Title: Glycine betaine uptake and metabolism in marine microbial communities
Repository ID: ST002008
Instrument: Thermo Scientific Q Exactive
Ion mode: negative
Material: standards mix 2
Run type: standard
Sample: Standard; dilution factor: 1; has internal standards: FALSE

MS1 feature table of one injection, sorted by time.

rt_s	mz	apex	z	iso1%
790	238.9486	1.1e5	-	-
793	85.0284	1.0e5	-	-
793	135.9442	1.0e5	-	-
794	60.8696	6.9e5	-	-
794	132.9834	1.9e5	-	-
794	213.0728	1.6e5	-	-
795	61.0044	2.7e5	-	-
795	180.9575	2.2e5	-	-
795	123.9010	1.4e5	-	-
795	172.9761	1.4e5	-	-
796	215.0739	1.6e5	-	-
797	96.9589	9.3e5	-	-
797	65.0133	6.6e5	-	-
797	66.0085	3.9e5	-	-
797	189.0776	2.1e5	-	-
797	121.0397	1.6e5	-	-
797	198.0780	1.2e5	-	-
798	138.0663	1.7e5	-	-
798	156.9423	1.7e5	-	-
799	129.0912	1.4e5	-	-
800	148.9610	1.5e5	-	-
800	80.9156	9.3e4	-	-
801	103.9978	1.3e5	-	-
801	105.9348	8.8e4	-	-
802	194.9054	1.3e5	-	-
804	176.9320	1.8e5	-	-
805	60.8695	6.3e5	-	-
806	138.0187	1.3e5	-	-
806	178.9501	1.2e5	-	-
807	61.0270	3.2e5	-	-
807	141.0005	1.2e5	-	-
808	205.1594	1.4e5	-	-
808	135.0555	9.8e4	-	-
809	91.0290	9.1e5	-	-
809	65.0133	7.5e5	-	-
809	92.0242	7.2e5	-	-
809	131.0353	5.3e5	-	-
809	120.0556	4.8e5	-	-
809	121.0509	4.0e5	-	-
809	171.0668	3.9e5	-	-
809	122.0349	3.9e5	-	-
809	107.0240	3.6e5	-	-
809	96.0556	3.1e5	-	-
809	108.0192	2.8e5	-	-
809	99.0188	2.7e5	-	-
809	121.0397	2.3e5	-	-
809	227.8858	2.0e5	-	-
809	160.9518	1.4e5	-	-
810	362.0510	6.7e5	-	-
810	118.0400	5.0e5	-	-
810	157.0512	4.0e5	-	-
810	198.0780	2.3e5	-	-
810	146.0715	1.9e5	-	-
810	216.0889	1.8e5	-	-
810	144.0559	1.7e5	-	-
810	119.0240	1.6e5	-	-
810	202.0730	1.5e5	-	-
810	72.0079	1.4e5	-	-
810	173.0461	1.3e5	-	-
812	90.0086	2.2e5	-	-
812	214.0807	1.8e5	-	-
812	87.0188	1.6e5	-	-
812	149.0083	1.6e5	-	-
813	96.9754	2.5e5	-	-
813	92.0494	1.8e5	-	-
814	148.0507	8.5e5	-	-
814	82.0286	6.8e5	-	-
814	136.0507	6.5e5	-	-
814	163.0617	5.4e5	-	-
814	82.0398	5.2e5	-	-
814	81.0446	5.2e5	-	-
814	105.0447	5.1e5	-	-
814	107.0433	4.8e5	-	-
814	134.0350	4.2e5	-	-
814	150.0664	4.2e5	-	-
814	186.0779	4.1e5	-	-
814	159.0668	3.9e5	-	-
814	162.0665	3.6e5	-	-
814	130.0401	3.5e5	-	-
814	86.0236	3.0e5	-	-
814	123.0553	3.0e5	-	-
814	74.0235	2.5e5	-	-
814	93.0082	2.0e5	-	-
814	184.0622	1.5e5	-	-
815	61.0037	2.2e5	-	-
819	227.8892	3.4e5	-	-
819	460.0190	2.0e5	-	-
821	95.9510	2.6e5	-	-
821	74.0235	1.9e5	-	-
822	292.8952	8.3e5	-	-
822	314.8770	6.9e5	-	-
822	100.9590	2.7e5	-	-
822	218.8937	2.5e5	-	-
822	81.9520	2.4e5	-	-
823	97.2049	7.7e5	-	-
823	96.7139	7.7e5	-	-
823	218.9049	4.1e5	-	-
823	198.9185	2.8e5	-	-
824	174.9367	5.5e5	-	-
824	96.9837	2.3e5	-	-
824	434.8138	1.7e5	-	-
825	232.8743	4.7e5	-	-
825	198.9270	1.8e5	-	-
826	96.8700	2.8e5	-	-
827	93.9719	4.7e5	-	-
828	213.0727	2.2e5	-	-
828	215.0741	1.5e5	-	-
829	60.8695	8.9e5	-	-
830	137.9398	2.8e5	-	-
830	168.9607	2.7e5	-	-
830	217.8974	1.6e5	-	-
831	132.0557	7.7e5	-	-
831	152.9167	5.9e5	-	-
831	145.0510	4.3e5	-	-
831	93.0334	2.9e5	-	-
832	84.0078	2.1e5	-	-
832	115.0390	1.9e5	-	-
833	742.0693	2.3e5	-	-
833	254.8945	1.3e5	-	-
833	205.1597	1.1e5	-	-
833	60.9673	6.4e5	-	-
833	167.9682	1.9e5	-	-
833	114.9351	1.5e5	-	-
835	88.0028	3.5e5	-	-
837	309.5068	1.6e5	-	-
839	133.0510	2.2e5	-	-
839	173.0086	1.3e5	-	-
839	99.0076	1.2e5	-	-
839	137.0348	1.0e5	-	-
840	223.9980	4.8e5	-	-
840	138.0662	2.1e5	-	-
840	527.9581	1.5e5	-	-
840	149.0460	1.2e5	-	-
841	121.0509	2.9e5	-	-
841	203.0558	2.0e5	-	-
841	111.0076	1.3e5	-	-
841	93.0082	1.1e5	-	-
842	120.0556	4.1e5	-	-
842	118.0400	4.1e5	-	-
842	65.0133	3.8e5	-	-
842	131.0353	3.6e5	-	-
842	171.0668	3.1e5	-	-
842	157.0511	3.1e5	-	-
842	339.9043	2.5e5	-	-
842	175.0619	1.9e5	-	-
842	189.0776	1.9e5	-	-
842	194.9053	1.6e5	-	-
842	176.9320	1.4e5	-	-
842	146.0715	8.3e4	-	-
843	60.8696	8.8e5	-	-
843	110.0348	1.7e5	-	-
843	85.0283	1.4e5	-	-
843	100.0392	1.2e5	-	-
843	128.9670	1.1e5	-	-
843	173.0824	1.1e5	-	-
844	107.0433	2.1e5	-	-
845	96.9686	2.4e5	-	-
845	111.0552	1.7e5	-	-
845	259.0228	1.5e5	-	-
845	121.0397	1.3e5	-	-
846	171.1384	1.2e5	-	-
846	426.0226	9.9e4	-	-
847	138.0187	1.5e5	-	-
848	128.0343	8.4e4	-	-
849	205.1594	1.4e5	-	-
849	61.0367	1.2e5	-	-
850	186.0780	2.4e5	-	-
850	60.9779	1.5e5	-	-
850	99.0189	1.4e5	-	-
851	611.1450	6.3e5	-	-
851	305.0688	3.2e5	-	-
851	61.0271	2.9e5	-	-
851	105.0447	2.7e5	-	-
851	76.9688	1.9e5	-	-
851	362.0513	1.6e5	-	-
851	95.9790	1.3e5	-	-
852	212.9888	1.8e5	-	-
852	144.0558	1.2e5	-	-
853	60.9788	3.3e5	-	-
853	129.0911	1.4e5	-	-
854	612.1479	1.6e5	-	-
854	230.9996	1.2e5	-	-
855	146.0715	9.0e4	-	-
855	65.0134	5.3e5	-	-
855	97.0396	1.8e5	-	-
855	110.0348	1.7e5	-	-
857	116.9333	8.6e4	-	-
858	227.8834	1.9e5	-	-
858	147.0668	1.7e5	-	-
860	175.0242	1.9e5	-	-
861	166.0536	1.7e5	-	-
861	100.0029	1.2e5	-	-
861	85.0283	1.2e5	-	-
861	362.0510	1.0e5	-	-
862	91.0290	7.1e5	-	-
862	145.0511	5.2e5	-	-
862	163.0617	4.1e5	-	-
862	92.0242	4.0e5	-	-
862	148.0508	3.6e5	-	-
862	122.0349	3.5e5	-	-
862	107.0240	2.4e5	-	-
862	162.0665	2.3e5	-	-
862	114.0185	2.1e5	-	-
862	111.0553	2.1e5	-	-
862	124.0506	2.0e5	-	-
862	125.0346	1.5e5	-	-
862	99.0077	1.5e5	-	-
862	72.9919	1.2e5	-	-
862	113.0345	1.1e5	-	-
863	237.1243	1.3e5	-	-
863	96.0080	1.1e5	-	-
864	60.9565	2.9e5	-	-
864	121.0396	1.5e5	-	-
865	60.8696	6.3e5	-	-
866	61.0013	9.1e5	-	-
866	96.9686	2.1e5	-	-
866	72.0079	1.5e5	-	-
866	128.0343	1.4e5	-	-
868	114.9351	1.9e5	-	-
869	80.0105	1.7e5	-	-
870	145.0510	6.6e5	-	-
870	60.9781	2.6e5	-	-
871	60.8695	6.5e5	-	-
871	105.9348	1.1e5	-	-
872	95.0239	2.2e5	-	-
872	149.0459	1.8e5	-	-
873	99.0076	1.4e5	-	-
874	60.9793	2.7e5	-	-
874	89.0233	1.3e5	-	-
874	259.0227	9.5e4	-	-
874	112.9845	2.1e5	-	-
875	80.9156	9.2e4	-	-
875	144.9746	7.8e4	-	-
880	61.9985	1.8e5	-	-
880	222.9146	1.1e5	-	-
881	280.9058	1.2e5	-	-
881	96.9763	1.0e5	-	-
883	205.1594	1.8e5	-	-
883	171.1383	1.8e5	-	-
884	60.8696	7.3e5	-	-
884	123.9009	1.3e5	-	-
885	293.1760	1.2e5	-	-
886	60.9786	2.6e5	-	-
888	132.0557	9.8e5	-	-
888	145.0511	8.6e5	-	-
888	131.0354	7.8e5	-	-
888	91.0290	7.3e5	-	-
888	157.0511	4.5e5	-	-
888	121.0509	4.5e5	-	-
888	120.0557	4.5e5	-	-
888	118.0400	4.3e5	-	-
888	130.0401	3.9e5	-	-
888	186.0781	3.4e5	-	-
888	61.0359	3.2e5	-	-
888	107.0240	2.5e5	-	-
888	189.0777	2.4e5	-	-
888	144.0558	2.4e5	-	-
888	177.0775	2.3e5	-	-
888	61.0052	2.2e5	-	-
888	198.0781	2.2e5	-	-
888	156.9423	2.1e5	-	-
888	175.0618	2.1e5	-	-
888	162.0665	2.0e5	-	-
888	149.0461	1.6e5	-	-
888	190.0730	1.6e5	-	-
888	111.0189	1.6e5	-	-
888	146.0715	1.4e5	-	-
890	137.0347	1.3e5	-	-
890	125.0346	1.3e5	-	-
891	122.0349	3.4e5	-	-
891	147.0667	2.4e5	-	-
891	111.0553	2.1e5	-	-
891	65.9972	2.0e5	-	-
891	216.0887	1.3e5	-	-
892	72.0079	1.5e5	-	-
893	60.8696	7.5e5	-	-
896	227.8878	1.8e5	-	-
896	60.9735	1.4e5	-	-
896	97.0396	1.3e5	-	-
896	188.9539	1.0e5	-	-
897	68.0130	4.8e5	-	-
897	96.0080	1.1e5	-	-
898	143.1068	2.7e5	-	-
899	138.0663	1.8e5	-	-
901	61.0165	9.4e5	-	-
901	131.0353	5.3e5	-	-
901	148.0507	5.3e5	-	-
901	121.0509	5.0e5	-	-
901	136.0506	4.9e5	-	-
901	92.0242	4.6e5	-	-
901	130.0401	4.5e5	-	-
901	163.0617	4.3e5	-	-
901	105.0447	4.1e5	-	-
901	159.0669	4.1e5	-	-
901	133.0510	4.0e5	-	-
901	150.0664	4.0e5	-	-
901	91.0209	2.6e5	-	-
901	175.0618	2.5e5	-	-
901	186.0779	2.3e5	-	-
901	162.0665	2.3e5	-	-
901	189.0775	2.0e5	-	-
901	177.0776	1.7e5	-	-
901	213.0731	1.6e5	-	-
901	108.0192	1.3e5	-	-
901	146.0714	1.2e5	-	-
901	129.0547	9.6e4	-	-
903	110.0348	1.7e5	-	-
904	116.9275	6.5e5	-	-
904	65.0133	3.4e5	-	-
905	61.0272	3.2e5	-	-
905	60.9783	2.8e5	-	-
905	114.9351	1.6e5	-	-
908	280.9057	1.6e5	-	-
908	304.9208	1.1e5	-	-
908	117.9276	1.0e5	-	-
909	101.0344	1.1e5	-	-
910	138.0187	1.6e5	-	-
911	112.9981	1.8e5	-	-
914	162.9594	1.3e5	-	-
916	100.9845	3.2e5	-	-
916	61.0360	2.8e5	-	-
918	60.9567	3.1e5	-	-
919	100.0392	1.3e5	-	-
920	65.0134	8.8e5	-	-
920	68.0130	8.0e5	-	-
920	92.0242	6.6e5	-	-
920	82.0286	6.0e5	-	-
920	120.0556	4.3e5	-	-
920	107.0433	3.7e5	-	-
920	134.0350	3.6e5	-	-
920	107.0240	3.3e5	-	-
920	86.0236	3.0e5	-	-
920	65.9972	2.8e5	-	-
920	108.0192	2.0e5	-	-
920	72.9919	1.7e5	-	-
920	100.0028	1.4e5	-	-
920	160.0508	1.3e5	-	-
921	91.0290	8.9e5	-	-
921	145.0511	7.9e5	-	-
921	136.0506	4.1e5	-	-
921	133.0510	2.5e5	-	-
921	121.0397	2.0e5	-	-
921	129.0911	1.6e5	-	-
921	216.0889	1.4e5	-	-
921	137.0348	1.4e5	-	-
922	96.0080	1.4e5	-	-
922	187.0619	1.4e5	-	-
922	89.0233	9.4e4	-	-
922	214.9334	8.7e4	-	-
924	227.8877	1.4e5	-	-
925	146.0351	1.0e5	-	-
926	171.0669	3.5e5	-	-
927	61.0022	4.0e5	-	-
927	61.0055	1.9e5	-	-
927	67.0290	1.8e5	-	-
927	61.9990	1.7e5	-	-
927	61.0097	1.6e5	-	-
927	125.0346	1.4e5	-	-
927	256.9111	1.2e5	-	-
928	215.0739	2.0e5	-	-
930	159.0668	2.6e5	-	-
930	149.0460	1.7e5	-	-
930	123.9010	1.4e5	-	-
930	206.9521	1.0e5	-	-
931	60.9734	1.7e5	-	-
932	116.9274	5.1e5	-	-
933	95.9790	1.1e5	-	-
934	61.0273	3.2e5	-	-
934	210.0591	2.5e5	-	-
934	111.0189	1.1e5	-	-
934	129.0911	1.0e5	-	-
935	209.0088	6.1e5	-	-
935	131.0353	5.7e5	-	-
935	157.0511	4.9e5	-	-
935	118.0400	4.6e5	-	-
935	130.0400	4.2e5	-	-
935	105.0446	3.9e5	-	-
935	159.0668	3.8e5	-	-
935	186.0778	2.9e5	-	-
935	189.0777	2.4e5	-	-
935	144.9745	9.5e4	-	-
936	72.0079	1.7e5	-	-
936	173.0825	1.3e5	-	-
936	137.0347	1.1e5	-	-
936	72.9919	1.0e5	-	-
936	272.9245	9.9e4	-	-
938	165.0186	3.4e5	-	-
939	138.0663	1.9e5	-	-
940	60.8695	6.7e5	-	-
941	214.0807	1.9e5	-	-
942	61.0099	1.6e5	-	-
942	94.9919	9.2e4	-	-
944	61.0025	3.9e5	-	-
945	135.9441	1.7e5	-	-
945	280.9056	1.3e5	-	-
947	265.9103	1.2e5	-	-
948	68.0130	9.7e5	-	-
948	163.0618	9.0e5	-	-
948	136.0506	8.8e5	-	-
948	131.0353	8.5e5	-	-
